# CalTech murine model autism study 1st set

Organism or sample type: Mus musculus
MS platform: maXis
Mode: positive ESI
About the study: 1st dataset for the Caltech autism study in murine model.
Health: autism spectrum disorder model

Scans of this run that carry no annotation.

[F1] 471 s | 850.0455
807.996:100 850.047:57 808.994:14 298.917:10 563.969:9 184.072:8 675.976:8 236.963:7 655.964:7 135.110:6

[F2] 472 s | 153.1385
153.140:100 134.967:9 93.066:8 116.961:5

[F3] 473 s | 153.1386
153.136:100 139.038:10

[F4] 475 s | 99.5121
97.010:100 88.003:30 96.011:28 79.001:27

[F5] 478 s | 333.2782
333.280:100 107.086:13 149.131:11 189.160:11 95.086:8 109.097:8 177.164:8 181.119:8 116.974:8 161.130:8

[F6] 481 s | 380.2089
357.192:100 339.182:83 189.007:65 358.192:51 341.179:34 359.195:32 340.227:28 203.022:27 185.016:26 227.024:21

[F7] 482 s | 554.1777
371.099:100 299.062:91 223.061:64 225.043:54 372.102:53 355.067:52 285.011:47 297.079:28 373.102:22 286.010:21

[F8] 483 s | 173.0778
173.077:100 154.969:11 113.056:10 168.951:8 157.122:7 126.970:7 115.948:7 149.939:7 161.079:5

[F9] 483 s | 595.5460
595.551:100 577.542:12 123.043:7 586.474:6 129.051:6 206.869:6 308.086:5 227.092:4 264.857:4 331.321:4

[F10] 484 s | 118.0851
118.086:100 104.941:10 94.945:4

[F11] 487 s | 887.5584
627.537:100 628.541:56 341.306:25 629.552:12 627.465:11 203.176:9 628.466:7 843.975:7 123.081:6 488.946:6

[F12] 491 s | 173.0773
173.078:100 125.963:26 112.956:11 132.956:10 151.966:9 120.901:9 144.981:7 151.932:5

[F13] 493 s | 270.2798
270.280:100 115.964:14 123.116:13 86.104:12 190.003:12 119.087:12 137.042:12 209.926:12 239.151:11 194.004:10

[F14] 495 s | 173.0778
173.076:100 126.972:10 149.961:7 113.094:7 117.021:7 154.966:7 133.930:6 125.956:5

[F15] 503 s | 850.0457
808.000:100 809.006:17 431.943:9 543.952:6 712.861:6 475.344:6 695.979:5 236.962:5 690.606:5 339.937:5

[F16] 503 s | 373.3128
373.313:100 371.310:11 90.977:11 350.778:10 356.302:10 103.021:8 133.087:8 292.862:8 301.072:8 236.151:7

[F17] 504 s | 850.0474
807.998:100 850.056:28 809.019:11 682.819:8 675.981:8 431.947:7 368.979:7 319.939:6 620.209:6 81.029:6

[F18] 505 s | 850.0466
807.996:100 850.049:46 809.011:17 675.979:16 807.931:12 263.240:6 177.017:6 472.993:6 735.248:6 268.975:5

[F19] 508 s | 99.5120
88.004:100 89.003:85 79.020:49 96.011:34

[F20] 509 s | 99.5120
97.011:100 88.004:54 96.012:16

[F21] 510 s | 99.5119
97.011:100 87.005:37 74.939:26 88.002:26 78.998:24

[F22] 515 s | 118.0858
118.087:100 116.972:21 117.075:10 117.940:7 117.961:5 118.066:3

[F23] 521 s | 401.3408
401.343:100 384.327:19 175.108:11 138.912:9 174.022:5 193.196:5 230.160:5 304.276:5 132.087:5 376.871:5

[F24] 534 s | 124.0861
124.087:100 115.964:19

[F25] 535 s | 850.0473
808.007:100 850.053:62 809.005:45 655.994:14 675.977:13 186.969:10 543.991:10 543.954:9 810.008:9 308.970:9

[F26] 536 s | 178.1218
178.126:100 119.047:21 167.966:10 150.909:8 136.952:8 112.128:5 148.153:5

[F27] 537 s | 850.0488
808.006:100 850.049:34 809.004:28 184.073:14 675.987:12 431.949:8 543.958:6 563.967:6 809.997:6 458.715:5

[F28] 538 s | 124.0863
124.086:100 123.051:22 124.039:10 123.091:4

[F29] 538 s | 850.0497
808.002:100 850.052:55 809.016:21 810.003:10 431.943:8 765.477:8 848.547:7 184.068:7 388.990:6 420.794:6

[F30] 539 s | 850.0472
808.003:100 850.055:37 809.010:15 184.076:9 319.931:8 399.217:8 675.983:7 87.043:7 677.599:7 118.090:6

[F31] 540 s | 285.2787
285.281:100 86.108:10 115.102:9 261.898:9 135.104:8 121.097:7 167.140:7 215.202:7 118.967:6 243.892:6

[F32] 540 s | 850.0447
807.999:100 850.044:72 675.982:17 848.514:11 184.072:10 809.017:10 299.255:10 543.952:9 89.892:8 463.136:8

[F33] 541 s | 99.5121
97.009:100 89.005:24 88.004:19

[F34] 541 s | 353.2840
353.285:100 331.310:36 351.173:25 127.097:21 121.062:14 121.883:13 146.012:13 332.293:11 301.264:11 97.047:10

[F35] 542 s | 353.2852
331.300:100 353.285:56 111.115:24 230.140:21 95.015:19 313.286:17 221.071:14 80.950:14 99.064:14 223.150:12

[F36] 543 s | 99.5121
88.006:100 78.996:95 92.951:55 98.005:23

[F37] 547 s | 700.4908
184.073:100 700.494:64 185.077:10 645.149:8 536.552:6 355.078:5 380.139:5 697.513:5 167.108:5 698.414:5

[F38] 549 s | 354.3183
354.316:100 331.295:67 332.309:19 105.883:18 313.293:17 111.121:14 184.886:14 310.366:13 297.197:12 349.843:12

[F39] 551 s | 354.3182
354.322:100 331.306:55 313.293:25 332.304:25 349.318:20 230.140:17 187.000:12 184.906:12 115.059:12 221.884:9

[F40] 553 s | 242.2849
242.282:100 189.892:15 184.889:10 85.098:10 183.039:8

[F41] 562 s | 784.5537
184.074:100 643.526:48 339.288:24 625.520:20 524.367:18 458.703:16 644.539:16 396.233:15 403.906:15 605.568:15

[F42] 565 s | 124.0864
124.086:100 115.962:10

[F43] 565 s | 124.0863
124.086:100 123.090:39 123.052:19 124.053:7 124.043:6

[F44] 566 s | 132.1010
86.097:100 132.105:84 88.003:83 109.016:76 120.023:70 101.005:34 88.043:32 97.008:32 121.962:31 115.959:18

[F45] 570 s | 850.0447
808.001:100 850.046:26 809.017:14 451.951:8 563.971:7 175.130:6 184.073:5 299.921:5 411.943:5 523.956:5

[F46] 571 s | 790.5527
184.073:100 605.548:56 788.615:48 790.553:29 606.550:21 185.074:15 124.999:15 788.528:10 247.243:8 189.126:7

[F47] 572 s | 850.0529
807.999:100 850.049:37 809.006:18 451.951:12 675.973:10 694.002:8 543.962:6 357.948:6 172.943:6 265.251:6

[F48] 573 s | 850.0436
808.000:100 850.041:51 808.998:12 184.072:10 675.985:7 793.506:5 289.971:5 297.942:5 847.704:5 185.066:5

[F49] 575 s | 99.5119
99.511:100 97.009:71 90.512:38 88.003:23 87.111:10

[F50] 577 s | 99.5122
97.010:100 92.953:42 98.006:19 88.005:15 82.062:13

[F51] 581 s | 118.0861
118.087:100 85.946:6

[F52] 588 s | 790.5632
184.073:100 605.547:47 788.618:25 790.557:17 606.563:16 607.561:7 352.284:7 787.519:4 124.999:4 787.671:4

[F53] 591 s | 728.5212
184.073:100 728.527:52 684.228:29 685.227:14 686.232:10 725.488:9 726.276:8 726.516:7 726.246:6 146.981:6

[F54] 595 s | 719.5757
184.073:100 185.073:5 717.138:4 86.099:3 272.995:3 95.088:3 665.433:3 577.493:3 541.417:3 87.043:3

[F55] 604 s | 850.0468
807.998:100 184.074:33 850.045:26 809.001:15 543.960:10 641.409:8 678.507:7 185.072:7 563.974:6 675.982:6

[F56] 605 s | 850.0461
807.999:100 184.072:63 850.052:36 678.519:14 305.980:14 675.982:12 809.014:12 800.438:10 563.962:10 680.524:10

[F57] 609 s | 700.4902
700.491:100 698.449:63 146.981:53 184.072:37 517.424:35 495.445:33 641.414:27 698.957:27 86.095:13 496.442:9

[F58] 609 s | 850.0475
807.996:100 850.042:56 184.072:52 305.980:30 809.010:21 678.512:14 383.317:10 341.181:8 675.973:8 800.425:7

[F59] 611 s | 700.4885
700.492:100 184.073:48 698.953:36 698.444:32 146.982:26 495.439:19 641.415:16 517.422:14 518.425:7 125.002:5

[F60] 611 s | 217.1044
217.106:100 153.940:23 174.958:11 133.928:6

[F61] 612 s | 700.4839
184.073:100 700.485:45 698.452:25 698.954:23 146.980:21 517.428:12 641.433:7 495.447:6 185.079:6 87.044:4

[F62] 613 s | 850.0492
808.006:100 850.043:22 184.071:14 809.007:11 305.982:8 471.952:6 675.979:6 545.458:5 564.949:5 700.502:5

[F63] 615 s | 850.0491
807.997:100 184.075:64 850.044:49 809.007:16 523.954:7 168.064:6 678.498:6 693.966:5 846.575:5 661.611:5

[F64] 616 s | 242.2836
242.282:100 125.983:12 184.885:9 240.765:8

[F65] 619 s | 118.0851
118.086:100 103.060:10

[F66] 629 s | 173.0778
173.078:100 167.959:14 130.933:7 156.067:6

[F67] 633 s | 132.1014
111.021:100 86.095:88 132.100:80 121.966:58 88.006:42 118.024:41 101.008:29 126.966:29 120.022:23 112.016:19

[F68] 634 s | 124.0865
124.086:100 83.056:4

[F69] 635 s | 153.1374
153.139:100 135.030:11

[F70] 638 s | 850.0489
808.003:100 850.055:57 305.977:36 809.016:18 184.069:12 830.455:11 268.005:10 807.910:10 547.464:10 539.225:7

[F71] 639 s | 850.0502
807.994:100 850.049:47 305.981:44 184.069:22 808.993:18 306.982:13 303.985:12 87.044:10 547.470:10 146.985:10

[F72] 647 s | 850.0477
807.997:100 850.042:36 305.984:34 809.008:25 184.074:19 675.981:14 306.990:10 319.936:7 348.979:6 146.982:6

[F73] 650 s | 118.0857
118.084:100 75.053:9 94.946:8

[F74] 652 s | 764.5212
623.502:100 764.526:89 184.073:78 624.510:41 625.513:17 577.517:10 762.594:9 185.077:9 761.596:9 147.119:7

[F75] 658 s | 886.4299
868.422:100 627.536:74 869.429:63 870.422:24 628.535:23 698.510:17 522.150:15 229.928:14 623.502:14 850.400:14

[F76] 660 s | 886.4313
868.420:100 627.533:83 869.431:52 628.535:38 886.428:33 870.416:29 697.527:28 698.528:28 850.428:25 882.536:25

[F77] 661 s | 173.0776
173.078:100 154.031:4

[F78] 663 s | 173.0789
173.078:100 151.929:5

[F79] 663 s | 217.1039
217.104:100 133.933:17 151.940:12 143.980:11 192.964:11 134.070:10 176.946:10 135.927:9 153.938:7

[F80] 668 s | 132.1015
121.964:100 132.104:72 111.020:47 120.024:44 88.005:43 112.017:42 115.963:34 86.092:32 98.009:26 110.016:25

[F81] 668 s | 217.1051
217.105:100 172.112:7 142.047:6 169.948:5

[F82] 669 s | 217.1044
217.105:100 133.929:27 80.947:13 176.949:9 169.944:8 194.966:8 174.960:7 136.094:5

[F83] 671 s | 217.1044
217.106:100 151.944:19 80.941:14 133.925:8 174.954:8 118.970:8 135.923:8 133.978:7 94.942:7 192.969:6

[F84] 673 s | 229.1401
229.141:100 119.973:16 145.955:14 149.132:11 129.972:9 186.981:9 106.936:9 145.052:7 181.970:7 188.978:7

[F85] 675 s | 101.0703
101.072:100 98.009:11

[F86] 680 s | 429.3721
429.373:100 165.090:40 427.301:26 219.130:14 166.095:10 205.124:10 233.155:9 163.111:8 163.073:8 376.188:7

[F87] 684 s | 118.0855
118.085:100 76.931:6

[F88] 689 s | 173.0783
173.080:100 133.928:12 116.111:9 93.046:7

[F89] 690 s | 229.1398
229.140:100 186.979:27 163.968:19 143.104:10 119.976:9 193.159:9 95.083:9 187.059:9 199.066:9 142.986:8

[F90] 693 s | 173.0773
173.078:100 132.069:9 169.958:9 151.933:9 127.046:6

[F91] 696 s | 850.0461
808.003:100 850.047:32 809.002:16 675.984:9 543.969:4 563.964:4 655.970:4 810.009:4 245.934:4 583.969:3

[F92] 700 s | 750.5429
184.074:100 747.519:65 385.268:58 750.552:53 609.528:50 748.533:45 386.273:24 704.474:22 610.525:19 364.257:17

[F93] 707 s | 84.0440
84.045:100 84.001:11 83.057:11

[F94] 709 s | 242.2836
242.282:100 184.133:8 173.106:6 166.099:4

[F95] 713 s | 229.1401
229.142:100 119.976:30 186.976:20 121.974:15 145.953:15 211.028:11 147.976:10 172.062:10 175.151:10 175.099:8

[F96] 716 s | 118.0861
118.086:100 75.946:8

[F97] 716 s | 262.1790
262.181:100 246.169:6 172.004:5 115.964:5 170.993:5 233.903:4 165.085:3 193.004:3 206.115:3

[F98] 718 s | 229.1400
229.141:100 145.958:15 142.992:10 147.100:10 140.142:9 186.986:9 211.133:9 189.120:8 130.077:7 148.082:7

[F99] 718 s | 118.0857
118.085:100 117.979:31 116.970:24 117.073:11 117.021:9 117.962:8 118.124:5

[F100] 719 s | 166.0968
166.095:100 124.084:36 148.113:9 110.048:8 125.083:7 83.062:7 148.087:7 120.077:6 148.066:5
